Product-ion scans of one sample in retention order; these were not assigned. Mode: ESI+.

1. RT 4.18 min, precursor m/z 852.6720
(166.0875,2) (413.2702,3) (415.3666,2) (427.3568,5) (444.3838,47) (461.3578,7) (462.3947,100) (792.3569,3) (852.6619,25)

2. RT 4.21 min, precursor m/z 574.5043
(139.1145,3) (143.1085,3) (149.1317,3) (161.1327,6) (163.1478,3) (199.1659,3) (205.1912,3) (213.1855,3) (227.1999,7) (241.2152,4) (251.2367,4) (255.2323,3) (269.2488,3) (283.2638,4) (297.2726,6) (311.2961,5) (339.3257,6) (345.3481,3) (367.3558,3) (401.4138,13) (419.4221,60) (437.4325,100) (465.4255,41) (483.4388,4) (521.4527,21) (539.4640,32) (556.4822,3) (557.4719,89)

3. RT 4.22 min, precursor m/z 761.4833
(179.1051,3) (184.0709,3) (219.1731,50) (300.1350,3) (371.0966,1) (371.2442,2) (429.3630,1) (429.3750,2) (576.2865,2) (618.4315,3) (632.3250,3) (681.4191,1) (688.3961,4) (699.2311,2) (699.3557,4) (701.2006,2) (701.2649,2) (701.3427,1) (701.3737,1) (701.4119,6) (743.3549,1) (744.4529,5) (744.4833,2) (744.5623,2) (744.5731,1) (759.0323,2) (761.4782,100)

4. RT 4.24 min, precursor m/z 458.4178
(88.0787,5) (88.1134,100) (93.8677,2) (133.0808,4) (173.0394,6) (174.0431,5) (283.2897,3) (285.1685,18) (286.1700,9) (397.2971,6) (398.2947,72) (415.3007,7) (416.3149,23) (440.3509,17) (441.3431,3)

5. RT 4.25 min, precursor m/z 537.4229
(59.0632,27) (149.0464,2) (281.0522,24) (282.0671,16) (337.2066,19) (372.9374,21) (417.1532,43) (417.2805,28) (429.3648,41) (433.2918,7) (433.3476,13) (435.2875,17) (445.3906,7) (477.1845,3) (477.3146,7) (477.3269,46) (520.1379,29) (537.4199,100)

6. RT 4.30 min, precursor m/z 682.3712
(119.0850,21) (133.0646,26) (205.0936,4) (220.1201,3) (235.1484,7) (237.1631,24) (237.1821,3) (251.1448,4) (279.1216,12) (307.1149,12) (331.1260,2) (395.1954,6) (397.2108,3) (411.1799,20) (411.1987,3) (413.1876,3) (429.1797,4) (429.2010,3) (441.1841,17) (531.2673,12) (545.2434,17) (665.3439,100) (682.3777,8)

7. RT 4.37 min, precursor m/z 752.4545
(88.1138,100) (184.0728,3) (383.1998,5) (646.2783,24) (653.3350,43) (665.3461,42) (671.2296,18) (690.1016,12) (692.2629,6)

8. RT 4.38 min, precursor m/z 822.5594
(184.0736,29) (430.3847,2) (804.5511,100) (822.5540,93)

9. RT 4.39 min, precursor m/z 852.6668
(151.0754,3) (165.0948,3) (166.0875,2) (184.0726,20) (355.0755,2) (391.2857,2) (417.3716,4) (427.3564,7) (444.3831,61) (462.3927,100) (792.4665,3)

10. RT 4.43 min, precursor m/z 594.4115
(119.0846,53) (414.2730,6) (427.2792,15) (439.2822,15) (441.2970,2) (443.2574,8) (443.3121,15) (447.9930,6) (457.3011,6) (475.0165,2) (550.1824,9) (559.4472,9) (577.3912,94) (577.4675,7) (594.4131,100)

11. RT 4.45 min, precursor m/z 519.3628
(59.0653,2) (129.1009,1) (177.0521,8) (193.0452,3) (256.9653,5) (323.2317,2) (347.2974,7) (398.9906,2) (413.2639,23) (479.6506,4) (501.3506,43) (501.3818,1) (519.3649,100)

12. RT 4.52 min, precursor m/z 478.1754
(73.0489,11) (88.1136,100) (207.0324,26) (221.0823,24) (223.0637,17) (225.0382,3) (266.9882,4) (267.0020,6) (281.0492,49) (285.0056,5) (295.1138,7) (297.0863,6) (299.0599,6) (355.0679,74) (371.1007,79) (428.3697,9) (478.1769,21)

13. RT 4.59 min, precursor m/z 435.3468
(125.0598,4) (153.0544,19) (165.0885,4) (179.1081,4) (193.1202,4) (207.1372,4) (235.1679,4) (249.1817,3) (253.1427,4) (263.1650,4) (267.1567,4) (281.1722,3) (291.1983,3) (295.1906,13) (305.2142,3) (309.2033,9) (323.2194,11) (337.2360,4) (351.2492,13) (361.2697,6) (365.2681,6) (375.3222,5) (379.2816,7) (389.3332,3) (417.3321,14) (417.3880,4) (418.1603,41) (435.3436,100)

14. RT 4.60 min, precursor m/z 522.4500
(88.1123,5) (132.1380,2) (149.0445,3) (151.0732,4) (165.0896,11) (179.0718,3) (357.9724,2) (381.3541,3) (399.3577,4) (417.3817,3) (427.3552,20) (445.1125,2) (445.3269,2) (445.3649,59) (487.3742,100) (505.3838,7) (522.4486,18)

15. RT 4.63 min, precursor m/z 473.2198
(117.0106,4) (129.0082,3) (147.0214,21) (147.1183,7) (159.0226,3) (165.0301,6) (210.9887,4) (223.0549,3) (225.0647,2) (229.0031,6) (271.2091,2) (305.0323,7) (331.1045,2) (335.1734,4) (361.0932,14) (417.1570,100) (473.2202,30)

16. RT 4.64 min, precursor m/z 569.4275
(119.0927,7) (134.1100,3) (146.1111,3) (159.1160,4) (166.1443,3) (173.1373,7) (184.1264,3) (191.1447,4) (197.1408,3) (199.1480,4) (209.1311,13) (210.1333,7) (225.1651,9) (235.1469,2) (247.1451,2) (263.1749,5) (272.2106,4) (289.1981,4) (338.2570,4) (339.2668,11) (348.2431,3) (371.3145,4) (449.2096,5) (465.0311,3) (476.3601,3) (477.3606,16) (477.3799,31) (569.4290,100)

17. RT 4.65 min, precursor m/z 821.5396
(184.0690,3) (184.0805,4) (219.1736,24) (350.1705,57) (384.1547,4) (384.1703,4) (429.3699,9) (467.2600,4) (568.3306,43) (568.3702,4) (602.3193,8) (603.3175,11) (701.2571,8) (759.3024,7) (759.4404,5) (761.4350,14) (761.4966,19) (762.4800,10) (786.4796,15) (786.5092,100) (786.5538,4) (804.5041,8) (804.5392,12)

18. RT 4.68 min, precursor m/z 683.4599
(59.0646,9) (119.0810,3) (133.0675,5) (237.1539,1) (309.2797,16) (309.2880,3) (327.2902,8) (500.4291,13) (500.4521,7) (511.1924,17) (517.2183,2) (545.3020,6) (566.2346,8) (567.2523,14) (621.2333,2) (623.2967,12) (623.3181,37) (624.4369,44) (630.9765,2) (666.2682,4) (666.2880,7) (666.3502,7) (666.4157,2) (683.4676,100)

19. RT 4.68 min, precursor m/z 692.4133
(69.0457,2) (88.1117,17) (605.3286,17) (632.2783,20) (692.4185,100)

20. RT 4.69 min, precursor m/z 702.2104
(73.0501,4) (149.0410,3) (223.0633,8) (223.0728,2) (266.9884,5) (267.0043,4) (267.0230,3) (268.9809,8) (281.0520,18) (285.0108,8) (297.0825,21) (299.0575,6) (299.0706,4) (341.0151,39) (355.0721,68) (359.0264,7) (371.1018,57) (371.1263,4) (428.4373,3) (429.0893,66) (445.1259,44) (447.0956,7) (519.1314,4) (667.1913,3) (702.2091,100)

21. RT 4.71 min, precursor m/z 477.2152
(57.0732,3) (147.0196,3) (147.1144,3) (159.0788,4) (193.0389,3) (205.0423,2) (213.1608,3) (215.1424,11) (223.0514,21) (241.0587,8) (243.1714,5) (271.2032,19) (279.1140,34) (281.1336,4) (287.0240,4) (305.0294,24) (334.1166,3) (335.1768,55) (343.0815,2) (361.0953,50) (417.1572,100)

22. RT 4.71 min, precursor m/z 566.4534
(86.0962,1) (104.1068,5) (141.0672,1) (184.0695,3) (216.1462,2) (223.0514,9) (224.0558,6) (271.2071,1) (272.2109,2) (279.1154,5) (280.1182,6) (298.1203,1) (335.1702,1) (336.1775,2) (336.1962,1) (428.2935,2) (432.3343,2) (453.1135,5) (454.1218,12) (509.1811,5) (509.1992,2) (510.1886,51) (566.4490,100)

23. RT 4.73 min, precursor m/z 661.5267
(124.9990,2) (184.0728,65) (643.2952,2) (661.5229,100)

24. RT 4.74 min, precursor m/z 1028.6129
(509.1819,6) (565.2434,9) (621.3079,100) (638.3339,34) (1028.6042,11)

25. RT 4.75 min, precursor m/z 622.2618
(159.0812,2) (205.0425,2) (213.1641,3) (215.1426,5) (216.1447,3) (223.0517,24) (224.0555,10) (241.0648,4) (242.0656,2) (243.1731,2) (271.2044,10) (272.2096,9) (279.1143,17) (280.1179,11) (297.1241,4) (335.1774,12) (336.1804,12) (377.0894,2) (397.0632,6) (398.0630,4) (433.1530,8) (434.1578,8) (453.1218,25) (454.1248,27) (509.1832,50) (510.1875,100) (565.2442,21) (566.2487,61)

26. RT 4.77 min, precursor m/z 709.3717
(88.1135,100) (89.1167,15) (621.3057,4) (622.3183,3) (643.2877,3)

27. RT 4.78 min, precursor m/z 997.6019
(643.2927,100) (877.2600,12) (997.6036,30)

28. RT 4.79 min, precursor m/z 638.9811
(215.1429,4) (223.0518,16) (241.0619,2) (271.2054,11) (279.1140,15) (297.1245,3) (335.1768,17) (397.0591,6) (433.1522,3) (453.1211,26) (509.1830,77) (510.1862,6) (565.2451,51) (566.2492,5) (619.3130,2) (621.3060,100) (622.3143,22)

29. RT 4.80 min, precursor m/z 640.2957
(223.0514,3) (224.0546,3) (272.2088,2) (279.1125,3) (280.1172,3) (335.1758,2) (336.1799,4) (337.1829,2) (454.1242,5) (455.1267,6) (509.1830,4) (510.1865,17) (511.1898,23) (566.2490,9) (567.2520,21) (622.3108,22) (623.3136,100)

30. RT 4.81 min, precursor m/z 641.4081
(455.1265,4) (456.1299,3) (510.1872,3) (511.1884,12) (512.1913,16) (567.2527,6) (568.2546,15) (623.3137,10) (624.3165,100)

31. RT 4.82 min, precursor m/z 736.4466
(114.0919,2) (116.0851,1) (116.1439,59) (184.0744,2) (223.0533,2) (271.2017,2) (509.1812,6) (510.1735,1) (511.1909,3) (621.3045,7) (621.3252,4) (622.3080,7) (623.3127,14) (624.3220,4) (644.2774,1) (674.3528,2) (675.4077,1) (676.3915,3) (676.4236,10) (719.4852,3) (719.5283,1) (734.0797,2) (736.4417,100)

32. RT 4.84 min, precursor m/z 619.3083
(410.9460,9) (436.9066,22) (526.2056,5) (556.8962,10) (602.3381,5) (602.4525,31) (619.3049,100)

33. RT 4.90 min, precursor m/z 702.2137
(184.0721,4) (207.0302,5) (223.0656,17) (265.0191,2) (266.9997,15) (268.9849,5) (281.0496,23) (285.0107,13) (297.0844,10) (299.0602,7) (315.0902,4) (341.0166,36) (355.0722,87) (359.0220,4) (359.0308,9) (371.0976,78) (389.0987,4) (429.0883,56) (445.1216,45) (445.1487,8) (463.1125,2) (519.1329,6) (535.7797,2) (644.2935,3) (667.1717,22) (685.2052,3) (702.2108,100)

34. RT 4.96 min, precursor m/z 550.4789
(88.1130,86) (120.0850,4) (184.0757,6) (193.9845,2) (221.0796,4) (256.9660,4) (265.9761,4) (317.1004,5) (317.1157,4) (335.1144,17) (336.1174,12) (378.1398,10) (429.9236,10) (445.9226,5) (451.3632,5) (490.2563,59) (491.2372,2) (491.2638,4) (497.4377,15) (505.3889,2) (508.2581,8) (508.2735,30) (533.3168,15) (533.3918,2) (550.4858,100)

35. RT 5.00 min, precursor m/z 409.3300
(57.0687,5) (71.0911,4) (113.1325,3) (149.0242,100) (150.0255,65) (151.0762,4) (165.0848,4) (167.0343,18) (168.0369,3) (177.0904,10) (179.1081,8) (201.1314,3) (205.1180,7) (262.1529,6) (265.1815,8) (307.2216,6) (391.3162,21) (392.2682,7) (392.2935,40) (409.3276,16)

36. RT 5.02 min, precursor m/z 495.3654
(125.0614,12) (153.0548,25) (157.0488,2) (169.0519,5) (179.1114,2) (363.3269,4) (375.3344,2) (381.3427,2) (413.2631,7) (419.3510,100) (495.3664,64)

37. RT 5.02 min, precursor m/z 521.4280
(59.0630,27) (59.0770,5) (88.1159,1) (102.1285,2) (234.9305,4) (236.9466,4) (356.9596,2) (400.9856,5) (417.1251,4) (431.3475,5) (444.3745,4) (461.3928,3) (504.2968,3) (504.3126,1) (521.4312,100)

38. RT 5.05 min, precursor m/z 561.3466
(121.1118,5) (352.9166,3) (445.3699,24) (459.3213,7) (483.3210,4) (501.3257,14) (544.1810,15) (561.3403,100)

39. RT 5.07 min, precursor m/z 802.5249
(184.0727,37) (697.5135,3) (715.5215,3) (784.5328,4) (784.5851,100) (784.6422,2)

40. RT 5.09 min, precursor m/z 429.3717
(81.0724,5) (137.0969,16) (165.0897,100) (165.1122,2) (205.1237,14)

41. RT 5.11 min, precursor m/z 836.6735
(75.0129,4) (165.0897,87) (179.1106,5) (184.0724,7) (205.1242,13) (219.1752,4) (251.2753,3) (427.9872,10) (428.3848,23) (429.3717,100) (444.2187,3) (446.3977,79) (474.4783,5) (493.4809,9) (494.4852,7) (514.4593,42) (638.4099,5) (638.4366,12) (697.5383,4) (774.4816,3) (774.5375,9) (776.4786,97) (778.5363,3) (778.5698,4) (818.5868,36) (818.6254,4) (833.8645,3) (836.6683,41)

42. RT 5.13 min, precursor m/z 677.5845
(124.9999,3) (184.0738,100) (185.0765,33) (186.0778,14) (659.5366,3)

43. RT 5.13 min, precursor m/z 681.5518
(184.0744,2) (185.0710,1) (331.1331,3) (387.1978,1) (433.1572,4) (468.4746,4) (474.4654,2) (492.4740,1) (497.4898,1) (498.4848,23) (561.3453,4) (565.2456,2) (583.2394,2) (621.3090,3) (621.3625,1) (622.4784,39) (639.3215,11) (664.4560,1) (681.5503,100)

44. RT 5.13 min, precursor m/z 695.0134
(162.9447,1) (236.2348,2) (236.2630,1) (256.2682,2) (280.2603,2) (346.0204,1) (355.2880,2) (418.2096,3) (419.2379,2) (448.7830,3) (449.2811,1) (474.4698,23) (475.4767,5) (492.4742,23) (493.4771,5) (493.5047,1) (498.4913,5) (579.5353,20) (610.3929,2) (624.4029,4) (654.4096,3) (654.4362,7) (664.9808,9) (665.4714,5) (665.5014,6) (669.4549,2) (692.7849,2) (695.0142,100)

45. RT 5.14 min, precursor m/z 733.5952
(184.0732,30) (414.2954,4) (675.5375,100) (716.4959,3)

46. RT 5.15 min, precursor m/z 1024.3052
(184.0737,10) (185.0701,1) (474.4558,1) (514.4626,3) (515.4567,2) (638.4509,15) (639.4457,4) (657.0028,1) (675.5427,49) (676.5447,27) (686.5270,4) (687.0309,5) (694.5226,1) (697.5204,52) (698.5358,24) (778.5654,2) (821.5120,1) (1024.2994,100)

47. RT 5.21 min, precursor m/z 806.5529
(184.0732,20) (222.0909,2) (354.1297,1) (399.2522,2) (415.2051,2) (416.2026,1) (537.3416,2) (550.3394,3) (606.4156,1) (621.4363,1) (649.4138,1) (650.4432,1) (660.4576,3) (661.4657,29) (662.4918,1) (665.5480,1) (688.4468,1) (689.4622,2) (690.4711,3) (693.4542,2) (706.4680,3) (746.4854,1) (747.4869,2) (760.5269,1) (760.5555,2) (788.5341,2) (789.5364,1) (806.5530,100)

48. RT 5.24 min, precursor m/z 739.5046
(162.9489,1) (162.9565,1) (184.0711,1) (444.2136,4) (444.2369,1) (503.2888,10) (521.2623,1) (556.4401,1) (556.4567,1) (556.4763,1) (680.4395,24) (736.8276,2) (737.1657,3) (739.5127,100)

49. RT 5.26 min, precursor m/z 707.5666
(184.0744,2) (494.4892,3) (500.4801,1) (518.4881,2) (524.4982,16) (648.4904,28) (677.9880,1) (707.5619,100)

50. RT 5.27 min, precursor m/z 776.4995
(184.0723,11) (223.0570,1) (267.0080,2) (281.0526,2) (297.0835,3) (339.0611,1) (341.0226,2) (355.0693,9) (359.0316,2) (371.0980,10) (429.0868,2) (445.1142,6) (445.2244,2) (503.1046,6) (519.1303,2) (593.4446,3) (664.4871,2) (664.4980,1) (701.5493,4) (703.5446,1) (723.5305,2) (724.0164,1) (724.0425,3) (724.5395,4) (740.5176,3) (741.2007,5) (774.0530,1) (776.5079,100)

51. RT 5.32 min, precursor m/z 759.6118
(184.0731,29) (701.5568,100)

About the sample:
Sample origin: Homo sapiens
Study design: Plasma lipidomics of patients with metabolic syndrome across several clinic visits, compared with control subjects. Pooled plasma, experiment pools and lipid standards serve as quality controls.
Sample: time: visit 3; clinical group: metabolic syndrome; material: plasma
Dataset: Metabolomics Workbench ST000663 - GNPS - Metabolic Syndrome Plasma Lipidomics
